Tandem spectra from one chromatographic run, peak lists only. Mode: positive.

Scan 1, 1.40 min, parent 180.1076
strong (>30%): 171.0847 143.1041
medium (5-30%): 162.0784 141.9600 125.1054 108.0455 127.0038 163.1274 118.0468 178.0803 91.0558 144.0613 151.0652 97.9715 113.9651 113.0225 137.0303 148.0815 165.0299 152.1375 163.0842 165.0861

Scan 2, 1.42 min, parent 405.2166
strong (>30%): 245.0685 263.0738
medium (5-30%): 359.1780 360.1802 199.0628 155.0380 233.0777 246.0730 181.0510 341.1599 115.0118 137.0279 136.8860 251.1015 171.0792 183.1115 388.0725 217.0765 141.0275 174.0437 282.1225 155.0600

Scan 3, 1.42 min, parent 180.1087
strong (>30%): 143.1066 171.0873 173.0824 108.0910 141.9607
medium (5-30%): 175.9876 118.0523 91.0346 120.8369 165.1295 119.0469 153.0414 162.0853 115.0140 108.9983 111.0128 163.1324 177.9900 125.0939 127.0499 139.9611 178.0988

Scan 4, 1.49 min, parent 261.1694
strong (>30%): 132.1015 245.0926 198.1119 244.1187 159.0928 130.0528
medium (5-30%): 133.1035 125.0920 144.0800 117.0566 143.1048 214.1481 215.1123 243.1340 121.0315 199.0477 205.0237 205.0686 100.0320 160.0891 241.0630 223.0443

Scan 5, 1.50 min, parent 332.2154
strong (>30%): 149.0591 105.0335
medium (5-30%): 150.0623 230.1365 138.0306 203.1454 278.2020 180.8985 218.1558 314.1632 163.1096 173.0588 213.1646 330.1321 187.1071 280.9881 293.9972 106.0369 130.0799 132.0969 244.1680 173.0902

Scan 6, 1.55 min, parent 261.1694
strong (>30%): 132.1010 198.1119 244.1183
medium (5-30%): 130.0490 245.1221 245.0911 133.1071 199.1151 243.0230 142.0483 201.0248 225.1606 137.9139 159.0955 114.0501 169.0904 177.0576 191.0551 191.1733 220.0779 227.0522 243.2307

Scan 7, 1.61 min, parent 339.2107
strong (>30%): 337.1039 181.0827
medium (5-30%): 182.0841 321.1057 141.0912 183.0990 156.0793 323.1298 121.0384 215.0685 241.0925 321.1443 93.0509 181.0135 247.0566 271.0487 328.6778
weak (<5%): 179.0661 251.1329 133.0745 225.0492 253.0081

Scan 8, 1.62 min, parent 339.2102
strong (>30%): 337.1037
medium (5-30%): 181.0823 321.1076 310.6629
weak (<5%): 259.1153 287.1373 182.9689 193.0997 337.1962 119.0729 195.1033 270.0675 98.0218 194.0846 226.1512 257.9116 291.0759 93.0451 323.1464 121.0391 163.1375 314.6850

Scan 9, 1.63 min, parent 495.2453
strong (>30%): 337.1033 338.1063
medium (5-30%): 318.0873 166.9691 224.9925 305.0983 493.2627 317.0562 487.5650 330.2224 314.1491 419.2053 477.1501 492.2343 403.1194 469.3212 161.0491 310.0464 339.1211 372.1140 94.9846 152.0639

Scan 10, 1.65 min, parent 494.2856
strong (>30%): 337.1044
medium (5-30%): 338.1049 156.0792 339.1105 342.1027 257.0979 329.2245 433.4713 164.0810 268.2602 466.1132 157.0894 227.0161 355.0505 492.0754 301.0724 348.1124 427.7157 480.6658 163.0816 190.0751 248.0231

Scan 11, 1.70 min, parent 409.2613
strong (>30%): 403.2172 403.8821
medium (5-30%): 171.0792 110.0707 253.0972 353.1558 306.3603 395.6807 223.0937 406.4236 359.1874 98.9729 211.1182 291.0352 397.8788 406.2272 165.1346 402.4131 233.0898 398.1764 401.6675 105.0307

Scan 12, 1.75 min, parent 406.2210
strong (>30%): 301.1319 211.1052 183.1122 397.6744 397.1779 388.1720 110.0708
medium (5-30%): 388.6740 292.1243 298.1413 270.1403 326.1459 239.1151 218.1001 290.1216 147.0757 398.1795 383.6567 233.0797 264.1102 258.1114 301.0106

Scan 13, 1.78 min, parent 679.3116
strong (>30%): 365.1341 337.1034
medium (5-30%): 366.1410 338.1072 439.0822 261.1372 284.1465 546.9659 170.1728 259.9946 360.9759 590.0333 337.9159 585.5309 670.2978 173.0510 408.1451 662.5215 273.0294 403.1114 363.8982 425.2644

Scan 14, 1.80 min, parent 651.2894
strong (>30%): 337.1046 338.1130
medium (5-30%): 133.0538 225.0611 230.8851 606.0888 483.7177 489.0587 649.0032 387.0468 592.4844 651.2863 235.0183 547.9102 110.0709 315.0484 339.1157 517.1710 637.9725 217.0207 534.2618 538.2123

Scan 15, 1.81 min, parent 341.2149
strong (>30%): 163.0754 156.0758
medium (5-30%): 105.0342 110.0707 323.1640 164.0773 183.1084 229.1542 183.0442 134.0580 295.1984 213.0990 155.0798 253.0049 311.0660 149.0592 253.0270 298.1402 123.0787 125.0631 186.1102 158.1149

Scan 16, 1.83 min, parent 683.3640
strong (>30%): 365.1352 366.1439 110.0727 337.1012 453.5104 329.9480
medium (5-30%): 184.1111 587.5486 94.0509 138.0680 167.0925 618.9670 553.2337 194.0763 284.0528 611.9625 637.8673 195.1136 235.0062 363.6972 420.1219 163.0715

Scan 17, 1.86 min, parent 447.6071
strong (>30%): 110.0730 129.1032 441.8994 253.0913 254.0908 442.2250 445.8883 126.0537 352.1603 385.9445 442.9989 199.0728 445.8576 168.1144 443.7190 134.0457 444.0709 171.0828 356.2241 408.1691 445.9542 197.0961

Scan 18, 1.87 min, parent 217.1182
strong (>30%): 144.0804
medium (5-30%): 145.0834 103.0538 173.1059 130.0671 127.0544 132.0763 115.0609 204.0540 154.0652 143.0718 199.1306 139.0744 199.0212 116.0557 117.0690 105.0307 135.0821 143.1071 155.0625 207.0214
weak (<5%): 97.1026

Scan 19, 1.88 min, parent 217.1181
strong (>30%): 144.0814
medium (5-30%): 145.0829 171.0934 155.0575 115.0539 120.0796 132.0763
weak (<5%): 169.0851 116.0601 103.0526 201.1136 200.0689 163.0689 95.0911 121.0686 199.0901 129.0582 142.9798 155.9898 182.0556 123.0831 104.0549

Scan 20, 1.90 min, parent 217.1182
strong (>30%): 144.0810
medium (5-30%): 145.0861 130.0639 188.0698 103.0554 143.0737 105.0336 190.0504 195.1024 111.0442 137.0582 129.0659 155.0616 160.9889 165.0548 107.0866 108.9609 154.0663 174.0305 121.0270 142.0635 146.0896

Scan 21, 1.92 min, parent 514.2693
strong (>30%): 235.0950 148.0588 505.2170 110.0740 217.0819 440.6993 183.1130 497.1935 377.1671 409.1666 505.7162
medium (5-30%): 511.7051 282.1170 284.1364 496.6980 512.1791 455.1924 211.1178 490.2291 267.1098 244.1275 409.6585

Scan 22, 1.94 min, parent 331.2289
strong (>30%): 149.0594 105.0325
medium (5-30%): 188.0697 150.0620 229.1528 315.1874 159.1120 170.0612 219.1407 220.7507 131.1684 148.9853 251.0793 182.0744 198.0740 250.0030 156.0643 166.0768 196.1314 314.8437 189.0266 315.1357

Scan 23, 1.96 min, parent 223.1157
strong (>30%): 197.1009 207.1401 141.9559 206.1202 189.1241 207.0959 158.0628 205.0818 97.9666 159.0543 109.0681 138.9666 147.0839 149.0630 149.1019 179.1165 202.1103 162.0891 205.1205 208.0986 111.0526 121.1015

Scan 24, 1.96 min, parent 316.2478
strong (>30%): 149.0588 105.0329
medium (5-30%): 199.1780 150.0619 227.1742 173.1268 200.1787 281.2047 110.0733 207.1102 91.0080 174.0752 244.1959 115.0353 217.1028 255.0426 201.1898 303.6864
weak (<5%): 115.0843 136.0735 177.0972 223.1107

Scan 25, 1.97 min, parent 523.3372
strong (>30%): 129.1018 226.1530 408.2205 365.1281 303.0824 426.1423 321.1079 320.0999 321.7503 409.8621 452.8712 339.1597 478.0365 507.4998 157.1032 365.4359 500.9764 116.0183 205.0835 239.0530 505.1372 249.0356

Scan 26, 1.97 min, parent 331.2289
strong (>30%): 149.0593
medium (5-30%): 105.0342 150.0640 244.0871 110.0706 141.0983 149.0849 251.1644 293.0365 320.9341 85.1073 139.0861 141.1290 149.9772 258.0809 291.2116 185.1106 199.1110 243.9629 299.6734 129.0479 214.1393

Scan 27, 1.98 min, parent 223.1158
strong (>30%): 177.0892 205.0814 207.1023 105.0369 217.0764 141.0864 219.0819 91.0565 115.0545 176.0693 189.0458 105.0185 168.0293 197.1100 136.0730 149.0946 181.1178 111.0379 115.0865 141.9593 180.0384 120.0840

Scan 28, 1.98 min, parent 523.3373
strong (>30%): 129.1024 515.9180 337.1022 365.6657 360.6787
medium (5-30%): 199.1187 226.1527 408.7207 423.2140 408.2219 516.2400 111.0931 283.1419 351.6754 110.0691 263.0794 305.8454 332.6731 413.7113 431.5155 486.4943 514.5698

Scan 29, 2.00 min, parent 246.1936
strong (>30%): 187.0976 202.1046 201.1220
medium (5-30%): 192.0511 130.0889 157.0595 188.0655 211.1326 111.0861 132.1037 136.0636 199.1769 203.1092 205.0493 226.0913 137.0614 115.0374 121.0620 133.1111 158.0553 158.9590 184.0975

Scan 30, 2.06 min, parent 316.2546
strong (>30%): 149.0596 105.0326
medium (5-30%): 150.0632 227.1689 171.0993 199.1820 283.1921 181.1285 182.1039 288.0680 312.7059 142.9465 203.1433 110.0749 169.0567 173.1294 217.9473 224.1016 147.9823 148.9344 177.0998 301.0691

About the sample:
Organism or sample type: Homo sapiens
MS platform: maXis
Material: skin swab
Title: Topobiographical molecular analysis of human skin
